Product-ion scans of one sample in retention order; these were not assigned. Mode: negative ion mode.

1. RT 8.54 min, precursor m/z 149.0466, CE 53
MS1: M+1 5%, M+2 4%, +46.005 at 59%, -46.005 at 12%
m/z (Th);I [%]
53.0067;62
59.0138;83
89.0247;83
133.9716;71
149.0469;100

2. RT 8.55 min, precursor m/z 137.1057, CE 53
m/z (Th);I [%]
54.2243;32
54.4220;30
56.3642;29
60.3511;35
60.4682;28
68.0768;30
91.9922;46
137.1060;100

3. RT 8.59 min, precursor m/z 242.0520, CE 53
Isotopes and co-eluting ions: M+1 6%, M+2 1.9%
m/z (Th);I [%]
61.9883;100
91.9908;4

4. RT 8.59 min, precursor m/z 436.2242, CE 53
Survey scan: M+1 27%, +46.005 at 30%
m/z (Th);I [%]
91.9916;8
93.0357;9
117.0363;24
119.0516;100
145.0314;4
290.1889;9
436.2245;15

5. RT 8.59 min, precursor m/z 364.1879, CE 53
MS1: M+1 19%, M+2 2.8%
m/z (Th);I [%]
73.0410;15
91.9921;16
114.9972;11
129.1046;22
147.0473;27
164.0734;29
186.1262;32
224.2038;15
233.1660;15
364.1890;100

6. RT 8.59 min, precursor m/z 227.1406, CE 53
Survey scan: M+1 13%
m/z (Th);I [%]
62.9376;27
66.0348;35
71.0143;27
112.9895;34
114.0578;48
227.1416;100

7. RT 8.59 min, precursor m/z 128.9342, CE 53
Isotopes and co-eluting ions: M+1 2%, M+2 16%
m/z (Th);I [%]
52.5577;14
60.6385;12
61.7202;12
82.1639;14
84.9438;100
91.9906;16
99.7838;14
113.7315;13

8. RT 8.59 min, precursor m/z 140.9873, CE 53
m/z (Th);I [%]
50.9180;20
70.0540;25
76.9705;22
87.9660;25
91.9921;100
108.0763;25

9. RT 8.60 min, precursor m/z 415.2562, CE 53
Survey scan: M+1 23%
m/z (Th);I [%]
73.0464;19
74.0251;50
88.0417;24
91.9910;41
129.1047;48
183.8009;20
191.1786;22
228.1724;23
401.4263;20
415.2569;100

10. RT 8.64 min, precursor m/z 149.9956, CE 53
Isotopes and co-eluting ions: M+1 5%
m/z (Th);I [%]
50.7177;36
54.6835;34
56.4442;29
61.6752;29
64.2578;33
68.4365;33
91.9938;40
94.6415;40
97.8750;34
149.9960;100

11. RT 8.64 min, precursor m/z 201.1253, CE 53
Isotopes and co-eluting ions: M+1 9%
m/z (Th);I [%]
91.9909;13
130.0890;25
157.1358;48
201.1254;100

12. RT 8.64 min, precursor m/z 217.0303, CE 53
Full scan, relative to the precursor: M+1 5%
m/z (Th);I [%]
51.0508;37
91.9925;100
97.9966;51
128.0574;50
166.0316;47

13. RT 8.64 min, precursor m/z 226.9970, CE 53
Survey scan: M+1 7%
m/z (Th);I [%]
55.9623;34
71.0142;38
72.9194;34
91.9913;100
112.9899;68

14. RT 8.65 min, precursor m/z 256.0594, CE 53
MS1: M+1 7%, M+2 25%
m/z (Th);I [%]
56.2876;35
61.9883;63
71.1830;38
73.3739;42
81.2806;45
82.5003;41
91.9887;100
91.9939;75
111.4869;49
203.3844;47

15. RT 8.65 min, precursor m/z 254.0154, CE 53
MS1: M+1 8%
m/z (Th);I [%]
61.9884;100
62.0672;4
91.9937;5
150.1259;4
244.1097;6

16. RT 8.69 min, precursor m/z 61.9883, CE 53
m/z (Th);I [%]
61.9883;100

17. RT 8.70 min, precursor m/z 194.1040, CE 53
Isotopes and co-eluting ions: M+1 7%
m/z (Th);I [%]
51.7671;31
53.7825;29
63.3819;30
65.7072;30
70.0994;37
88.7725;31
91.9878;76
91.9938;100
116.7604;31
140.4524;37

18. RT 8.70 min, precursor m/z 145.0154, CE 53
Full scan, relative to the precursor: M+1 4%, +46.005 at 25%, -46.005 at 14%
m/z (Th);I [%]
51.7444;11
55.2468;14
56.6373;16
61.5537;14
67.9130;16
74.3589;16
91.9923;100
93.6880;16
96.3803;14
126.5788;15

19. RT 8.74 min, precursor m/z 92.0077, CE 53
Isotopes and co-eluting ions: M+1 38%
m/z (Th);I [%]
50.9093;88
86.7362;100
88.5112;98

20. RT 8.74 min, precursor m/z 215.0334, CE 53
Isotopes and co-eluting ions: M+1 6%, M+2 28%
m/z (Th);I [%]
53.8870;12
56.1474;14
91.9905;100
128.8532;16
161.0275;19

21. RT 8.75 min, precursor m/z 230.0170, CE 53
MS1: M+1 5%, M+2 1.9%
m/z (Th);I [%]
61.9884;57
68.9958;81
69.0097;16
69.9996;24
91.9930;18
96.0217;10
112.9875;18
113.9909;11
124.0170;25
167.0224;100

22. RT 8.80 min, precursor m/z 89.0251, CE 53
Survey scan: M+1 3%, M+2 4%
m/z (Th);I [%]
51.2911;1
67.4968;1
71.0140;3
87.0097;2
89.0251;100

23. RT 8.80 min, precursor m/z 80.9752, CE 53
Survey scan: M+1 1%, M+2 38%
m/z (Th);I [%]
60.5599;88
61.7182;88
71.9593;100

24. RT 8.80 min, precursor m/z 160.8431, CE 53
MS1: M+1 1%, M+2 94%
m/z (Th);I [%]
58.4514;3
58.4949;3
80.4335;3
83.7737;3
85.2717;3
91.9906;4
119.0162;3
160.8434;100

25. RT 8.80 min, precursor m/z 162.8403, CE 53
m/z (Th);I [%]
56.3033;3
57.9379;3
83.1430;4
112.8372;5
162.8405;100

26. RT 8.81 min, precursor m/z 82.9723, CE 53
m/z (Th);I [%]
50.0560;69
73.0363;100

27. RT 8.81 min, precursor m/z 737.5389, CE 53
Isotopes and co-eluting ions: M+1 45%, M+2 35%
m/z (Th);I [%]
78.9595;100

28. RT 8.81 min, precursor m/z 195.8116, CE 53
m/z (Th);I [%]
66.8481;5
70.6342;6
160.8435;100
165.3219;7
195.8125;25

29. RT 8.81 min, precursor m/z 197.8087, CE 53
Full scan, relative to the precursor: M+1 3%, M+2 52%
m/z (Th);I [%]
91.9891;8
160.8438;29
162.8405;100
197.8090;28

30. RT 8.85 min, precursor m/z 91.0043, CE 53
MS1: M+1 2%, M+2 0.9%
m/z (Th);I [%]
51.1993;89
58.4353;82
60.1946;100
62.5783;86
65.0089;79
66.7433;91
70.6515;88
86.7216;98

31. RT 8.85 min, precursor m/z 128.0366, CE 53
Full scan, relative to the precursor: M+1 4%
m/z (Th);I [%]
51.0818;7
55.9804;7
87.9714;8
91.9901;14
91.9953;10
124.9956;9
128.0368;100

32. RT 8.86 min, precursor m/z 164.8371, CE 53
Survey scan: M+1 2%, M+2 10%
m/z (Th);I [%]
61.1646;3
68.4789;3
76.1388;3
88.4139;3
91.9928;4
108.6978;3
108.7071;3
109.2532;3
164.8373;100

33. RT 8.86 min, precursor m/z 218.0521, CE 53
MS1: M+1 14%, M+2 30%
m/z (Th);I [%]
52.2771;56
54.0940;58
59.5490;63
60.0177;58
60.1169;53
69.3614;86
80.2294;67
91.9932;100
175.4656;67

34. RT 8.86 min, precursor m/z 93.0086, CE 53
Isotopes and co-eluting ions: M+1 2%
m/z (Th);I [%]
60.0287;32
64.0070;44
65.0147;79
93.0104;100

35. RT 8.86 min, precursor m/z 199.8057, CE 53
m/z (Th);I [%]
91.9920;19
162.8405;100
164.8373;88
183.9106;14
199.8059;36

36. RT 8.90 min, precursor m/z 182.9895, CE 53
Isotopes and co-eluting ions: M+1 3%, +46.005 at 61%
m/z (Th);I [%]
68.9959;100
112.9871;25

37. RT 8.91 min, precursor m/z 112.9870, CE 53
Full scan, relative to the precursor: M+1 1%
m/z (Th);I [%]
68.9959;100

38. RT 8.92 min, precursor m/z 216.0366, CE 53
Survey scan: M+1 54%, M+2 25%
m/z (Th);I [%]
52.3619;64
67.1492;83
76.7437;72
80.9658;93
91.9899;100

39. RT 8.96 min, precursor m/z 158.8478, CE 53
m/z (Th);I [%]
59.9648;12
91.9885;45
91.9948;27
140.8769;14
152.0407;14
153.8186;12
158.8478;100

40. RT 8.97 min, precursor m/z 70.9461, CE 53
m/z (Th);I [%]
59.5798;94
59.9484;100
61.2801;93

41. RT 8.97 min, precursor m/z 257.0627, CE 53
m/z (Th);I [%]
60.1775;36
76.5182;41
91.9893;60
107.2214;40
122.3063;39
145.4908;49
160.2690;47
160.8673;42
185.8775;100
193.7191;42

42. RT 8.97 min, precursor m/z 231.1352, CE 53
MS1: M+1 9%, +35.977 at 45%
m/z (Th);I [%]
68.9959;34
91.9900;57
130.0887;100
143.1209;23
162.1172;11
187.1101;36
231.1361;18

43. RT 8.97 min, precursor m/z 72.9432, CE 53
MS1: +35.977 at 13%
m/z (Th);I [%]
58.5655;81
67.6745;100

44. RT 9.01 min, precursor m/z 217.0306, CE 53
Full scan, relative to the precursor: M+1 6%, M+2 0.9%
m/z (Th);I [%]
59.0140;100
71.0143;81
91.9933;43
154.9653;43
181.0741;96
217.0317;59

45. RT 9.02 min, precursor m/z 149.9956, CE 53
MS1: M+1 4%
m/z (Th);I [%]
54.4757;29
91.9913;74
144.3054;35
149.9955;100

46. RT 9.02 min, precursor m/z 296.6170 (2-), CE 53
m/z (Th);I [%]
79.9578;69
80.9656;6
96.9611;100
106.9821;5
296.6174;18
496.2744;19

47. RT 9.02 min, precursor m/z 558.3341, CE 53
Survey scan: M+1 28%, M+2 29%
m/z (Th);I [%]
78.9594;100
79.9578;5
91.9891;4
96.9611;6
283.2643;19
284.2680;37
509.3441;21

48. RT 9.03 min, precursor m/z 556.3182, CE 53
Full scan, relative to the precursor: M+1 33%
m/z (Th);I [%]
78.9594;100
79.9578;4
91.9915;3
96.9611;3
224.0708;3
279.2329;10
281.2485;44
504.3083;5
506.3267;18
556.3166;17

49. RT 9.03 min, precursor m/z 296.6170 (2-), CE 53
m/z (Th);I [%]
79.9578;78
80.9657;7
95.9533;3
96.9611;100
106.9821;7
124.0087;3
296.6177;11
496.2743;13
497.2784;8

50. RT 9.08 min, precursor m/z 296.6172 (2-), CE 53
m/z (Th);I [%]
79.9579;73
80.9658;6
81.9537;12
96.9612;100
98.9570;16
106.9822;6
496.2745;4
497.2778;12
498.2758;6

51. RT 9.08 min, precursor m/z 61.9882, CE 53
m/z (Th);I [%]
61.9884;100

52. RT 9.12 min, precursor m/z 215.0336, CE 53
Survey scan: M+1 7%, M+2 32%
m/z (Th);I [%]
59.0138;51
90.0810;25
116.5681;25
125.8184;26
178.3032;28
215.0347;100

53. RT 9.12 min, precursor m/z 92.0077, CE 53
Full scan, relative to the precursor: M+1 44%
m/z (Th);I [%]
59.0550;91
59.7465;100
84.2134;93

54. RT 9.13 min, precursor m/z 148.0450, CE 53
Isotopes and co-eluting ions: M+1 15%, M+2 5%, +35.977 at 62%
m/z (Th);I [%]
64.2290;53
75.1511;55
91.9923;100
101.2981;56

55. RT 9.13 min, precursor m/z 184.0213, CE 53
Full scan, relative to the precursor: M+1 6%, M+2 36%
m/z (Th);I [%]
55.0641;10
68.9959;100
69.9993;62
91.9924;18
113.9901;21

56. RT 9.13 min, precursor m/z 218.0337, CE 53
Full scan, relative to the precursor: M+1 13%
m/z (Th);I [%]
50.7204;40
60.5254;43
64.5288;47
91.9893;100
149.9393;49
187.3409;56

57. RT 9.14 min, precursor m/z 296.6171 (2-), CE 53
m/z (Th);I [%]
79.9578;75
80.9656;8
81.9537;10
96.9611;100
98.9570;16
106.9821;5
124.0087;3
496.2750;5
497.2787;12
498.2761;7

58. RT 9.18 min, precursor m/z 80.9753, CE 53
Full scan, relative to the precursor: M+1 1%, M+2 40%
m/z (Th);I [%]
50.8100;100
51.8422;91
52.6851;87
53.7459;92

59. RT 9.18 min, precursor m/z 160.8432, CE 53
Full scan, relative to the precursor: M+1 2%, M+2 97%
m/z (Th);I [%]
88.9713;1
91.9895;1
160.8434;100

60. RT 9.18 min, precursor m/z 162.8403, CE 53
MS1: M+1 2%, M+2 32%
m/z (Th);I [%]
66.0578;1
162.8405;100

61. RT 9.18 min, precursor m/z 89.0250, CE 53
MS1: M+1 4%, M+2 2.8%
m/z (Th);I [%]
52.9549;2
58.0314;2
71.0142;4
72.9129;2
84.1109;2
89.0251;100

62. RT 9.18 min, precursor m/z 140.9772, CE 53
m/z (Th);I [%]
60.0892;29
67.9333;25
70.9464;100
91.9918;51
135.0854;32

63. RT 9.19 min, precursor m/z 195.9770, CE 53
m/z (Th);I [%]
70.0601;4
70.9464;9
72.9434;6
160.8434;100

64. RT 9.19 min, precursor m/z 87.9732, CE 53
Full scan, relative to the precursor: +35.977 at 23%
m/z (Th);I [%]
55.1204;92
82.7854;100

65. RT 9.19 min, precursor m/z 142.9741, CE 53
m/z (Th);I [%]
70.9466;70
72.9435;100
91.9927;86
94.9362;53

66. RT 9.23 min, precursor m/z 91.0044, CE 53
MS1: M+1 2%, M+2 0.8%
m/z (Th);I [%]
68.5241;94
78.8185;98
82.9707;100

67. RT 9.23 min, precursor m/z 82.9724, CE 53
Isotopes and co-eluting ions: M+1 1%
m/z (Th);I [%]
55.4229;96
56.4778;100
59.5253;93
60.6040;94
72.5090;97

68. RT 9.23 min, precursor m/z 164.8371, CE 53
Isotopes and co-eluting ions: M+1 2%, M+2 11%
m/z (Th);I [%]
51.3041;2
56.5557;2
91.9903;5
98.5801;3
110.3432;3
155.9711;3
164.8375;100

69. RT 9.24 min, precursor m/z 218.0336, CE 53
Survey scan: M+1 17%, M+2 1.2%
m/z (Th);I [%]
68.9958;100
91.9922;4
112.9871;26
182.9900;5

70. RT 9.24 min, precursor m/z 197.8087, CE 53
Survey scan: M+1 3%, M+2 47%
m/z (Th);I [%]
91.9917;9
136.1607;4
149.0636;4
160.8433;42
162.8405;100
171.8541;4
197.8088;55

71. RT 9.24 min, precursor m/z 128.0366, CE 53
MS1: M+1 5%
m/z (Th);I [%]
56.7444;6
56.8581;7
60.2687;7
74.2888;7
78.1166;8
86.7272;8
112.0634;7
119.3685;9
128.0368;100

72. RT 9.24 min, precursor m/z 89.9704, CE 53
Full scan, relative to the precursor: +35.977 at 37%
m/z (Th);I [%]
50.8130;76
51.6214;78
55.8072;86
69.7800;100
71.4740;81
77.2790;96

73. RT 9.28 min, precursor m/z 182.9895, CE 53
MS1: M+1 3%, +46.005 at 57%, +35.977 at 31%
m/z (Th);I [%]
68.9959;100
112.9871;23

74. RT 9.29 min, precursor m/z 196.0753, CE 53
m/z (Th);I [%]
59.0138;11
72.9434;4
91.9907;4
146.0835;9
158.8475;5
160.8434;100

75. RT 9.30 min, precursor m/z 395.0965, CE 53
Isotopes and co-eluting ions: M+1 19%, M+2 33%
m/z (Th);I [%]
91.9891;11
93.0330;8
171.9356;9
172.8862;7
215.0338;100

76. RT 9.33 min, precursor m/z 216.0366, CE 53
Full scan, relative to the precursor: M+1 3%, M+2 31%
m/z (Th);I [%]
53.9070;15
59.0141;18
85.9375;19
91.9914;21
216.0369;100

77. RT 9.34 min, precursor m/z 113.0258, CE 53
m/z (Th);I [%]
68.9958;100
85.0301;7

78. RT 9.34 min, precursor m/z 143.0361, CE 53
m/z (Th);I [%]
52.8939;28
72.9434;100
91.0093;35
91.9916;62

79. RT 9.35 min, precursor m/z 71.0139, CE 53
m/z (Th);I [%]
78.3058;78
83.5718;75
136.0851;83
136.4312;77
167.7473;87
270.2704;87
284.2015;79
780.4465;100

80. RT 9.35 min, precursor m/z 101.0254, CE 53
m/z (Th);I [%]
66.9935;49
76.0921;48
91.9903;100

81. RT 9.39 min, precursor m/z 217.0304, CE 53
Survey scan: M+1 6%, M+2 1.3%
m/z (Th);I [%]
59.0138;45
64.2579;29
71.3701;34
115.1591;38
131.4543;39
138.6152;39
141.9322;38
217.0302;100

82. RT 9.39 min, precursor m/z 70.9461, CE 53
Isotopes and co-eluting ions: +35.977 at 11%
m/z (Th);I [%]
50.1578;33
56.1368;30
61.2028;27
64.8022;32
68.0599;41
70.9464;100

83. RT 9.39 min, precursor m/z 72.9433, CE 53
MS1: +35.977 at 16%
m/z (Th);I [%]
52.2137;41
62.9793;37
72.9434;100

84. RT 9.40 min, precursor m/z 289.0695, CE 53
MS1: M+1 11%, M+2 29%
m/z (Th);I [%]
91.9899;82
120.0573;75
128.9095;83
200.0792;79
209.1036;67
221.8209;74
289.0688;100

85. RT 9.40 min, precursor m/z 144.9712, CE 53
m/z (Th);I [%]
53.9514;72
87.9479;99
91.9921;100
117.0753;91

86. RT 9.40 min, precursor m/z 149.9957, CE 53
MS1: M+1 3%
m/z (Th);I [%]
91.9901;100
95.0864;45
136.0035;45
149.9957;68

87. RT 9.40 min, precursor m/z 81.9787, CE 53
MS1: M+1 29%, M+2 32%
m/z (Th);I [%]
50.2792;72
53.5387;71
53.5512;86
54.6696;76
58.9205;100
67.3340;91
72.5354;88

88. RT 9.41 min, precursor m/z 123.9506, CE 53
m/z (Th);I [%]
70.9462;100
73.2448;56
76.1003;53

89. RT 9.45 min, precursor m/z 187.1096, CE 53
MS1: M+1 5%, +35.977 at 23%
m/z (Th);I [%]
70.9716;22
73.0410;59
130.0891;63
143.1202;90
187.1101;100

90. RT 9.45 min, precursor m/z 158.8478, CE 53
m/z (Th);I [%]
108.0675;9
142.0555;8
146.9611;9
158.8481;100

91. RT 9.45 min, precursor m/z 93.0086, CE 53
m/z (Th);I [%]
65.0146;89
71.0575;53
75.9881;63
93.0103;100

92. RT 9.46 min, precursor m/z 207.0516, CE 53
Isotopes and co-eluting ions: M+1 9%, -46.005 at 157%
m/z (Th);I [%]
61.9883;45
91.9923;100
92.0626;37
127.0173;35
127.9480;47

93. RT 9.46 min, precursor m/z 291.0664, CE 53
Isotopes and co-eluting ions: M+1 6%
m/z (Th);I [%]
62.9590;43
80.9657;84
91.9875;57
91.9927;100

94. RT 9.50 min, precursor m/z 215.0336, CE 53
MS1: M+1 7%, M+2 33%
m/z (Th);I [%]
53.0492;35
59.0143;40
215.0329;100

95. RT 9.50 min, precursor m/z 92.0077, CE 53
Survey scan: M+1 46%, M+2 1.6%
m/z (Th);I [%]
58.1994;100

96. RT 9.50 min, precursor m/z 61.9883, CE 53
m/z (Th);I [%]
61.9884;100

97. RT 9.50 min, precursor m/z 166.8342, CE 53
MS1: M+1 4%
m/z (Th);I [%]
68.9959;24
82.9587;10
91.9895;16
166.8345;100

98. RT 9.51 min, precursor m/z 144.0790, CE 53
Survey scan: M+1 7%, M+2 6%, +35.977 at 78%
m/z (Th);I [%]
61.9871;11
83.0623;18
91.9920;18
102.0573;100

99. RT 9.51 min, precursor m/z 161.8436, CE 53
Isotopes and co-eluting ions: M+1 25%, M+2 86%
m/z (Th);I [%]
50.9111;13
54.3368;13
56.1845;12
70.1841;14
122.4702;17
161.8441;100

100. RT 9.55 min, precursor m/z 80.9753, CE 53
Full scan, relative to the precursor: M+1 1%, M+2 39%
m/z (Th);I [%]
51.5374;100
52.9472;85
56.5849;86
66.3372;90
77.6101;93

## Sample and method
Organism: Mus musculus
Mass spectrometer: Thermo Q Exactive Orbitrap
Sample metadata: material: duodenum intestinal content; time: 4 h after injection; treatment: vehicle (saline); treatment group: Vehicle; sample source: Intestinal content; chromatography: HILIC; Merck SeQuant ZIC-HILIC (150 x 2.1 mm, 5 µm)
Study: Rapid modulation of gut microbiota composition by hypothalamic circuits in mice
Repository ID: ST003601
